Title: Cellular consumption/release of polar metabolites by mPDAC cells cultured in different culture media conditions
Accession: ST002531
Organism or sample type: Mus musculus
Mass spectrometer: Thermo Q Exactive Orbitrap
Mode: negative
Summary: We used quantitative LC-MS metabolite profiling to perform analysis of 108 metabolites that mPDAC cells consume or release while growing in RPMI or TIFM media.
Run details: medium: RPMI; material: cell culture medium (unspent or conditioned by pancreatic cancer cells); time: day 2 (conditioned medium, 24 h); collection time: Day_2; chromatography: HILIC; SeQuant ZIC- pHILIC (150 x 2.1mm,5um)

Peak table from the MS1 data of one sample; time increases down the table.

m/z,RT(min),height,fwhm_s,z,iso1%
196.905,5.71,9.5e4,36,-,-
178.019,5.71,8.9e4,16,-,-
209.117,5.71,6.6e4,16,-,-
467.111,5.71,3.7e4,22,-,-
400.017,5.71,2.9e4,19,-,-
638.087,5.71,2.4e4,14,-,-
314.124,5.71,2.1e4,18,-,-
335.043,5.71,1.9e4,8,-,-
274.882,5.73,6.0e4,34,-,-
74.024,5.73,5.6e4,14,-,-
351.986,5.73,2.9e4,19,-,-
94.991,5.73,2.3e4,16,-,-
96.978,5.75,1.8e5,253,-,-
130.088,5.75,1.8e5,14,-,-
273.885,5.75,1.2e5,36,1,12
198.025,5.75,3.0e4,19,-,-
93.047,5.75,2.4e4,11,-,-
159.031,5.75,2.0e4,34,-,-
466.109,5.77,1.4e5,23,-,-
202.110,5.77,1.0e5,28,-,-
91.041,5.77,7.0e4,20,-,-
474.095,5.77,3.9e4,23,-,-
553.848,5.77,2.3e4,7,-,-
865.185,5.77,2.0e4,12,-,-
277.933,5.77,1.9e4,37,-,-
119.051,5.79,7.3e4,14,-,-
147.069,5.79,5.4e4,17,-,-
409.991,5.79,2.5e4,13,-,-
544.086,5.79,1.9e4,17,-,-
131.037,5.81,1.2e5,13,-,-
154.948,5.81,8.2e4,44,-,-
210.933,5.81,3.4e4,34,-,-
163.064,5.81,2.6e4,17,-,-
109.059,5.81,2.4e4,18,-,-
396.117,5.81,2.3e4,22,-,-
368.874,5.81,2.1e4,18,-,-
662.394,5.81,1.9e4,8,-,-
167.067,5.81,1.9e4,11,-,-
106.051,5.83,4.3e4,14,-,-
332.014,5.85,2.2e5,16,1,12
252.886,5.85,1.1e5,35,-,-
517.041,5.85,5.8e4,20,1,36
337.030,5.85,4.6e4,16,-,-
115.004,5.85,3.2e4,20,-,-
137.987,5.85,2.3e4,19,-,-
158.047,5.87,1.2e5,18,-,-
350.863,5.87,1.2e5,31,1,35
411.093,5.87,1.0e5,32,-,-
208.936,5.87,8.2e4,34,-,-
171.034,5.87,4.7e4,25,-,-
414.879,5.87,4.2e4,32,-,-
226.085,5.87,3.5e4,18,-,-
314.016,5.87,2.9e4,16,-,-
428.841,5.87,2.3e4,25,-,-
513.168,5.87,2.2e4,17,-,-
294.148,5.87,2.2e4,24,-,-
173.959,5.89,1.2e5,41,-,-
336.901,5.89,1.0e5,38,-,-
310.904,5.89,6.8e4,26,-,-
277.966,5.89,5.0e4,129,-,-
485.137,5.89,4.2e4,29,-,-
196.912,5.89,3.7e4,29,-,-
292.893,5.89,2.3e4,35,-,-
78.919,5.91,2.7e4,38,-,-
332.862,5.91,2.6e4,25,-,-
370.872,5.91,2.3e4,20,-,-
135.032,5.91,2.1e4,11,-,-
242.105,5.91,2.0e4,31,-,-
257.927,5.91,2.0e4,17,-,-
232.926,5.93,1.7e5,42,-,-
254.884,5.93,1.0e5,35,-,-
162.031,5.93,3.3e4,16,-,-
362.061,5.93,2.4e4,29,-,-
144.031,5.93,2.2e4,28,-,-
337.901,5.95,2.7e4,30,-,-
115.922,5.97,2.8e4,7,-,-
80.917,5.99,3.0e4,32,-,-
138.971,5.99,2.7e4,29,-,-
335.904,5.99,2.3e4,29,-,-
330.864,5.99,1.9e4,35,-,-
140.073,6.01,3.7e4,32,-,-
156.965,6.03,1.2e5,15,-,-
369.976,6.03,8.3e4,14,-,-
447.954,6.03,4.3e4,8,-,-
147.031,6.03,3.2e4,25,-,-
174.956,6.05,7.4e4,45,-,-
382.032,6.05,2.7e4,8,-,-
138.021,6.05,2.2e4,16,-,-
338.898,6.05,1.9e4,23,-,-
366.966,6.07,2.3e5,13,1,21
103.016,6.07,2.2e5,13,-,-
187.050,6.07,9.6e4,6,-,-
166.083,6.07,8.1e4,15,-,-
289.988,6.07,6.9e4,12,-,-
348.955,6.07,6.8e4,14,-,-
201.115,6.07,3.1e4,14,-,-
287.992,6.09,1.2e5,12,-,-
269.981,6.09,1.1e5,14,-,-
444.944,6.09,9.6e4,14,-,-
159.529,6.09,8.7e4,7,-,-
